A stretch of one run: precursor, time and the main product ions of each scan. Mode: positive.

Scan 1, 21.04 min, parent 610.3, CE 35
MAJOR (>20%): 397.3, 448.3, 577.3, 449.3. MINOR (<20%): 398.3, 365.2, 436.3, 195.0, 368.2, 236.3.

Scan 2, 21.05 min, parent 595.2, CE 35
MAJOR (>20%): 287.1. MINOR (<20%): 449.0, 288.2, 381.4, 577.6, 576.6, 578.7.

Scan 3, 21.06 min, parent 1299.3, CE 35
MAJOR (>20%): 683.1, 1271.2, 655.2, 1137.0, 817.1, 1272.1, 1255.3. MINOR (<20%): 844.9, 1109.2, 684.2.

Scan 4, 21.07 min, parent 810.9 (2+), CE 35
MAJOR (>20%): 736.7, 679.9, 680.6, 788.2. MINOR (<20%): 1164.6, 666.1, 737.5, 722.4, 1165.5, 1065.6.

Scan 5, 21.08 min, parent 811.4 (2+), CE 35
MAJOR (>20%): 680.1, 736.4, 737.0, 737.6, 788.2, 1164.6, 722.6, 666.1, 681.2. MINOR (<20%): 1165.6.

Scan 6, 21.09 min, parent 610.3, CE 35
MAJOR (>20%): 448.3, 397.2, 398.3, 577.4, 449.3. MINOR (<20%): 195.2, 436.2, 365.2, 368.3, 578.4.

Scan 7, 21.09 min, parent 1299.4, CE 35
MAJOR (>20%): 683.1, 1271.2, 655.2, 1136.9, 1255.0, 684.2, 1272.1, 1137.6, 845.1. MINOR (<20%): 817.0.

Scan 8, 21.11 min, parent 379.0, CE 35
MAJOR (>20%): 310.0, 312.1. MINOR (<20%): 311.1.

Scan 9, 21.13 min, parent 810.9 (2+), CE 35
MAJOR (>20%): 736.6, 680.6, 679.9, 666.1, 737.5, 1164.6. MINOR (<20%): 788.2, 723.1, 1165.6, 1222.6.

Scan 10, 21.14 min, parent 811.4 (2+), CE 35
MAJOR (>20%): 736.7, 680.1. MINOR (<20%): 737.6, 1164.6, 788.1, 722.6, 681.1, 1165.6, 666.6, 1065.5.

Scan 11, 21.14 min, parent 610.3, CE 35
MAJOR (>20%): 397.2, 448.2, 577.3, 449.3, 398.3. MINOR (<20%): 195.1, 436.2, 365.3, 368.4, 236.3.

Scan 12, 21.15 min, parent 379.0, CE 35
MAJOR (>20%): 310.0, 312.1. MINOR (<20%): 311.0.

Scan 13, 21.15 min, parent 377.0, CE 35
MAJOR (>20%): 308.0, 310.0. MINOR (<20%): 309.0.

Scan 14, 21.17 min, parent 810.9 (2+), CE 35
MAJOR (>20%): 736.7, 679.8, 737.5, 680.5, 1164.6, 666.1, 722.6, 788.2. MINOR (<20%): 1165.6, 1065.6.

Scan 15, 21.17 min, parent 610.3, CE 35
MAJOR (>20%): 397.2, 448.3, 577.3, 398.3, 449.3. MINOR (<20%): 195.2, 365.2, 436.2, 368.2, 578.4.

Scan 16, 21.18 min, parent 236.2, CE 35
MAJOR (>20%): 86.0. MINOR (<20%): 87.1.

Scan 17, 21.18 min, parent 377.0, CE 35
MAJOR (>20%): 308.0, 310.0. MINOR (<20%): 309.0.

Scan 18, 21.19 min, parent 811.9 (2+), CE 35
MAJOR (>20%): 736.6, 680.6, 679.8, 737.6. MINOR (<20%): 722.7, 666.2, 1164.5, 788.6, 1165.5, 793.5.

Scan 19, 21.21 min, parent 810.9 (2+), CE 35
MAJOR (>20%): 736.7, 680.1. MINOR (<20%): 1164.6, 737.5, 788.1, 666.2, 722.6, 1165.5, 681.1, 1221.7.

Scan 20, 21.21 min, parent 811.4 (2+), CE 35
MAJOR (>20%): 736.6, 680.1. MINOR (<20%): 737.6, 1164.5, 666.1, 788.1, 681.1, 1165.6, 722.7, 1065.5.

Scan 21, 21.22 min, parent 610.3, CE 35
MAJOR (>20%): 397.2, 448.3, 398.3, 449.3, 577.3. MINOR (<20%): 195.1, 436.2, 365.2, 368.3, 578.4.

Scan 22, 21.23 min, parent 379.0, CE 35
MAJOR (>20%): 310.0, 312.1. MINOR (<20%): 311.0.

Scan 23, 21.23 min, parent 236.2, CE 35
MAJOR (>20%): 86.1. MINOR (<20%): 87.1.

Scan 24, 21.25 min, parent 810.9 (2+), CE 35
MAJOR (>20%): 736.6, 680.1, 737.6. MINOR (<20%): 1164.5, 788.1, 722.6, 681.1, 665.9, 1221.6, 1165.5.

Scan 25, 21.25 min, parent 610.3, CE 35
MAJOR (>20%): 448.3, 397.3, 449.3, 398.3, 577.3. MINOR (<20%): 195.1, 436.3, 365.3, 396.6, 368.2.

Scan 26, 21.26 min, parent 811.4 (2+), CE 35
MAJOR (>20%): 736.6, 680.1, 737.5. MINOR (<20%): 1164.6, 666.1, 788.1, 1165.6, 681.2, 1065.5, 722.4.

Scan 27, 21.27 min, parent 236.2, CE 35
MAJOR (>20%): 86.1. MINOR (<20%): 87.1.

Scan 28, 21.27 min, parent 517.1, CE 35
MAJOR (>20%): 499.2. MINOR (<20%): 500.2.

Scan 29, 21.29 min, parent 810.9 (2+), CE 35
MAJOR (>20%): 736.7, 680.2, 1164.6. MINOR (<20%): 737.6, 788.1, 722.6, 665.8, 1165.7, 793.1, 666.6.

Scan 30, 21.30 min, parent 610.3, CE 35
MAJOR (>20%): 397.2, 448.3, 398.3, 449.3. MINOR (<20%): 577.3, 195.1, 436.2, 365.3, 368.4, 236.2.

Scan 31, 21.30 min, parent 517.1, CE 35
MAJOR (>20%): 499.1. MINOR (<20%): 500.2.

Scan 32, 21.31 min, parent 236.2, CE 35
MAJOR (>20%): 86.0. MINOR (<20%): 87.1.

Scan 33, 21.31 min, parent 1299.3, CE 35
MAJOR (>20%): 1271.2, 683.3, 655.2, 817.1, 1137.0, 1272.2, 1255.3, 1109.1, 684.2. MINOR (<20%): 844.8.

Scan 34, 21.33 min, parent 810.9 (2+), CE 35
MAJOR (>20%): 736.6, 680.0, 680.6, 1164.6, 737.6. MINOR (<20%): 788.1, 666.1, 722.7, 1165.6, 1221.7.

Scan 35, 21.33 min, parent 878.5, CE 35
MAJOR (>20%): 732.4, 716.5, 408.4, 733.5, 717.5. MINOR (<20%): 409.4, 734.5, 718.5, 570.5, 390.4.

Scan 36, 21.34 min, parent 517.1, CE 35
MAJOR (>20%): 499.2.

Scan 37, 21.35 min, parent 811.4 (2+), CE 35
MAJOR (>20%): 737.1, 736.4, 680.1, 1164.6, 788.1, 1165.6, 722.7. MINOR (<20%): 665.9, 1065.6, 680.9.

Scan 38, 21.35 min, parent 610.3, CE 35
MAJOR (>20%): 397.2, 448.2, 577.3, 398.3, 449.3. MINOR (<20%): 365.3, 195.2, 436.3, 578.3, 368.3.

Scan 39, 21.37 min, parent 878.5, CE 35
MAJOR (>20%): 732.5, 716.5, 408.4, 717.5, 733.4. MINOR (<20%): 409.5, 734.4, 570.5, 718.6, 390.5.

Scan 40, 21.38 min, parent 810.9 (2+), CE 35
MAJOR (>20%): 736.6, 680.6, 679.9. MINOR (<20%): 1164.6, 737.6, 666.2, 1165.7, 787.9, 788.8, 793.6.

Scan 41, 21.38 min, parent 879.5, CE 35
MAJOR (>20%): 732.5, 716.5, 408.4, 733.5, 717.5. MINOR (<20%): 409.4, 734.5, 718.6, 570.4, 390.3.

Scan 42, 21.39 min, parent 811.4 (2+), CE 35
MAJOR (>20%): 736.6, 680.1, 737.6. MINOR (<20%): 788.1, 1164.5, 681.1, 666.1, 722.7, 1221.6, 1165.5.

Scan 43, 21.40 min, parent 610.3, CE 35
MAJOR (>20%): 397.3, 448.3, 449.4, 398.3, 577.3. MINOR (<20%): 195.2, 578.3, 368.3, 436.2, 365.3.

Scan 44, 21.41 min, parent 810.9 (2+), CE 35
MAJOR (>20%): 736.6, 680.1, 1164.6. MINOR (<20%): 737.5, 788.2, 681.1, 1165.6, 666.6, 722.7, 1065.5.

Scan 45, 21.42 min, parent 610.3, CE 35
MAJOR (>20%): 448.2, 397.3, 398.3, 577.3, 449.3. MINOR (<20%): 436.2, 195.2, 365.2, 396.6, 368.2.

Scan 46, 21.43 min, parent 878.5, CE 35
MAJOR (>20%): 732.5, 716.4, 408.4, 717.4, 733.6, 409.5. MINOR (<20%): 734.5, 570.7, 390.4, 718.6.

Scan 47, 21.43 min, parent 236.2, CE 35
MAJOR (>20%): 86.0. MINOR (<20%): 87.0.

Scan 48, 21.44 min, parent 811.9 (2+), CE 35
MAJOR (>20%): 737.1, 736.4, 680.1, 722.7, 1164.5, 788.2, 681.1. MINOR (<20%): 1165.6, 666.6, 665.9.

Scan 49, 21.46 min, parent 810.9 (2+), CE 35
MAJOR (>20%): 736.6, 680.1. MINOR (<20%): 666.1, 737.6, 1164.6, 788.3, 722.6, 1165.5, 1065.5, 681.1.

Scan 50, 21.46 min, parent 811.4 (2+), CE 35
MAJOR (>20%): 736.6, 680.5, 679.8, 737.6. MINOR (<20%): 1164.6, 722.6, 788.6, 787.8, 1065.6, 666.6.

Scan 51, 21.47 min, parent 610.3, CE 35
MAJOR (>20%): 397.3, 448.3, 449.4, 398.3, 577.3. MINOR (<20%): 365.2, 368.2, 195.2, 436.3, 578.4.

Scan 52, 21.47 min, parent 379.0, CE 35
MAJOR (>20%): 310.0, 312.1. MINOR (<20%): 311.1.

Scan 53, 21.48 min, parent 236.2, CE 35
MAJOR (>20%): 86.0. MINOR (<20%): 87.1.

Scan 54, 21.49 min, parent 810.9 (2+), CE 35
MAJOR (>20%): 737.1, 680.1, 736.4, 1164.6, 666.1, 788.2, 681.1, 1165.6. MINOR (<20%): 1065.5, 793.2.

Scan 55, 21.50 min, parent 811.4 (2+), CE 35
MAJOR (>20%): 736.6, 680.6, 679.9, 1164.5. MINOR (<20%): 737.7, 722.6, 787.9, 788.6, 1165.6, 1065.5.

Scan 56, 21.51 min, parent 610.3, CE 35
MAJOR (>20%): 397.3, 448.3, 398.3, 577.3, 449.3. MINOR (<20%): 195.1, 365.3, 436.2, 578.3, 236.3.

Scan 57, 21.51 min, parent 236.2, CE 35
MAJOR (>20%): 86.1. MINOR (<20%): 87.1.

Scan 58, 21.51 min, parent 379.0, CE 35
MAJOR (>20%): 310.0, 312.0. MINOR (<20%): 311.0.

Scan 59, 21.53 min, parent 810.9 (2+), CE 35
MAJOR (>20%): 736.6, 679.8, 680.6. MINOR (<20%): 788.1, 737.6, 1164.6, 722.6, 1165.5, 665.8, 793.3.

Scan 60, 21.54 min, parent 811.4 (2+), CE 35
MAJOR (>20%): 736.7, 680.1, 737.6, 1164.6. MINOR (<20%): 788.1, 722.6, 681.2, 793.3, 1165.7, 666.6.

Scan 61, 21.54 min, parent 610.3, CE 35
MAJOR (>20%): 448.3, 397.3, 398.3, 577.3, 449.3. MINOR (<20%): 195.1, 365.2, 436.2, 368.2, 578.3.

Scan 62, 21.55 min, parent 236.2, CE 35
MAJOR (>20%): 86.0. MINOR (<20%): 87.0.

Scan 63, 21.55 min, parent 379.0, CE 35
MAJOR (>20%): 310.0, 312.1. MINOR (<20%): 311.1.

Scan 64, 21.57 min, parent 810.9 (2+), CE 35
MAJOR (>20%): 736.6, 680.1, 1164.7. MINOR (<20%): 666.1, 788.2, 737.5, 722.6, 681.1, 1165.6, 1065.5.

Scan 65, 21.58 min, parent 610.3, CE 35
MAJOR (>20%): 397.3, 448.3, 577.3, 449.3, 398.3. MINOR (<20%): 195.1, 365.3, 368.2, 436.3, 236.2.

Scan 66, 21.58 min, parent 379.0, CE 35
MAJOR (>20%): 310.0, 312.0. MINOR (<20%): 311.0.

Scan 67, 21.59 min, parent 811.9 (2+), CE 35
MAJOR (>20%): 736.7, 680.1. MINOR (<20%): 737.6, 722.7, 788.1, 1164.6, 680.9, 665.9, 1165.6, 793.2.

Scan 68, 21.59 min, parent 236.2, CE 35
MAJOR (>20%): 86.0. MINOR (<20%): 87.0.

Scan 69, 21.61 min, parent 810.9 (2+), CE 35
MAJOR (>20%): 736.6, 680.1. MINOR (<20%): 666.1, 1164.6, 737.5, 722.6, 788.2, 681.1, 1165.6, 1221.6.

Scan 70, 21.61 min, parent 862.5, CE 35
MAJOR (>20%): 716.4, 717.5. MINOR (<20%): 408.4, 718.6, 714.5, 570.5, 409.4, 390.5.

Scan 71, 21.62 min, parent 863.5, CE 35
MAJOR (>20%): 716.5, 717.5, 408.4. MINOR (<20%): 718.5, 409.5, 570.5.

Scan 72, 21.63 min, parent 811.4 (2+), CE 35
MAJOR (>20%): 736.6, 680.1, 737.6. MINOR (<20%): 666.2, 1164.6, 681.1, 788.1, 1165.6, 722.4, 1065.6.

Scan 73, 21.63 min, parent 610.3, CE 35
MAJOR (>20%): 448.3, 397.3, 577.3. MINOR (<20%): 398.3, 449.3, 195.2, 365.2, 436.2, 396.7, 368.3.

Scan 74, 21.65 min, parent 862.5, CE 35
MAJOR (>20%): 716.5, 717.5. MINOR (<20%): 408.3, 718.6, 570.5, 409.4.

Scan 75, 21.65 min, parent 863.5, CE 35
MAJOR (>20%): 716.5, 717.5. MINOR (<20%): 408.3, 718.5, 409.4, 570.5, 390.4.

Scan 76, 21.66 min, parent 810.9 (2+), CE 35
MAJOR (>20%): 736.6, 680.1, 1164.6, 737.5. MINOR (<20%): 722.7, 681.1, 787.9, 1165.6, 793.6, 1221.6.

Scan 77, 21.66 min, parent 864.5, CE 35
MAJOR (>20%): 716.5, 717.5, 408.4. MINOR (<20%): 718.5, 409.4, 570.5.

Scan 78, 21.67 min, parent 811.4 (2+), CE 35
MAJOR (>20%): 736.7, 679.8, 680.5. MINOR (<20%): 737.6, 1164.6, 788.1, 722.7, 1165.6, 665.9, 1065.5.

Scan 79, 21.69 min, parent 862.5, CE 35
MAJOR (>20%): 716.5, 717.5. MINOR (<20%): 408.4, 718.6, 409.4, 570.5, 390.3.

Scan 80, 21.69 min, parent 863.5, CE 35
MAJOR (>20%): 716.5, 717.5. MINOR (<20%): 408.4, 718.5, 409.5, 570.5.

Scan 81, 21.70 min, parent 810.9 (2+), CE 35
MAJOR (>20%): 736.4, 737.1, 680.1, 1164.6, 788.1, 1165.6, 722.6. MINOR (<20%): 681.1, 1221.5, 666.6.

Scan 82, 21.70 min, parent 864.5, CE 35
MAJOR (>20%): 716.5, 717.5. MINOR (<20%): 408.4, 718.5, 570.5, 409.5, 390.4.

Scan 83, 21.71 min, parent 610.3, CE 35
MAJOR (>20%): 397.2, 448.3, 398.3, 449.3, 577.3. MINOR (<20%): 195.1, 436.2, 365.2, 368.3, 578.4.

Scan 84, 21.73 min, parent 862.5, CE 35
MAJOR (>20%): 716.5, 717.5, 408.4. MINOR (<20%): 718.5, 409.4, 570.4, 390.5.

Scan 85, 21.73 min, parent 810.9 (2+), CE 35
MAJOR (>20%): 736.6, 679.8, 680.5. MINOR (<20%): 737.6, 1164.6, 788.6, 722.5, 666.0, 1221.6, 1165.5.

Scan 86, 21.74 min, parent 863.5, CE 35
MAJOR (>20%): 716.5, 717.5, 408.4. MINOR (<20%): 718.5, 409.4, 570.4, 390.4.

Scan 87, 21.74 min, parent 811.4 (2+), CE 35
MAJOR (>20%): 736.7, 679.8, 680.6. MINOR (<20%): 1164.6, 737.6, 722.7, 1165.5, 666.5, 1221.6, 665.8.

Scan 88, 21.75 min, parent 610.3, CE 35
MAJOR (>20%): 448.2, 397.3, 398.3, 449.3, 577.3. MINOR (<20%): 195.2, 436.2, 365.3, 368.2, 396.6.

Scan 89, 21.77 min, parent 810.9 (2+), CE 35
MAJOR (>20%): 736.7, 680.5, 679.8, 737.6, 1164.6. MINOR (<20%): 722.8, 788.0, 666.7, 1165.5, 665.9.

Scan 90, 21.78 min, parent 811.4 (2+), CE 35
MAJOR (>20%): 736.7, 680.6, 679.8. MINOR (<20%): 1164.6, 737.7, 666.1, 722.7, 787.9, 1222.7, 788.6.

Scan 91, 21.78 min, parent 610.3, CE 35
MAJOR (>20%): 448.3, 397.2, 398.2, 577.3, 449.3. MINOR (<20%): 195.2, 436.2, 365.4, 368.2, 396.5.

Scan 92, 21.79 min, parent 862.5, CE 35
MAJOR (>20%): 716.5, 717.5, 408.4. MINOR (<20%): 718.5, 570.6, 409.5, 390.6.

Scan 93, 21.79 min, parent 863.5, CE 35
MAJOR (>20%): 716.5, 717.5. MINOR (<20%): 408.4, 718.5, 570.5, 409.5, 392.4.

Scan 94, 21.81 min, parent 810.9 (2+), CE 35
MAJOR (>20%): 736.6, 680.5, 679.8, 737.6, 1164.6, 666.1, 722.6. MINOR (<20%): 1065.6, 788.8, 727.9.

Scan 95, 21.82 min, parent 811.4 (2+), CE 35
MAJOR (>20%): 736.6, 680.1, 737.6. MINOR (<20%): 1164.6, 681.0, 788.6, 787.9, 665.9, 1165.6, 723.1.

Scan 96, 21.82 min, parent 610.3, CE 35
MAJOR (>20%): 397.3, 448.3, 577.3, 398.3, 449.3. MINOR (<20%): 195.2, 365.2, 368.2, 436.2, 578.3.

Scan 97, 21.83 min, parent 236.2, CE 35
MAJOR (>20%): 86.1. MINOR (<20%): 87.1.

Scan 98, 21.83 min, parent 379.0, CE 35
MAJOR (>20%): 310.0, 312.0. MINOR (<20%): 311.1.

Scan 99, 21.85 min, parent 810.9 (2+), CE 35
MAJOR (>20%): 736.6, 680.1, 1164.6. MINOR (<20%): 737.6, 788.1, 666.1, 681.0, 1165.6, 722.4, 793.3.

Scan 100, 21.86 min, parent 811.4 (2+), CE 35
MAJOR (>20%): 736.6, 680.1, 1164.7, 737.5. MINOR (<20%): 722.6, 788.2, 681.1, 666.6, 1065.6, 1165.7.

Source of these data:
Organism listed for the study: Solanum melongena
Instrument: LTQ-FT (Thermo Fisher Scientific)
Sample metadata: tissue: fruit; cultivar: Senryounigou; organism: Solanum melongena
Data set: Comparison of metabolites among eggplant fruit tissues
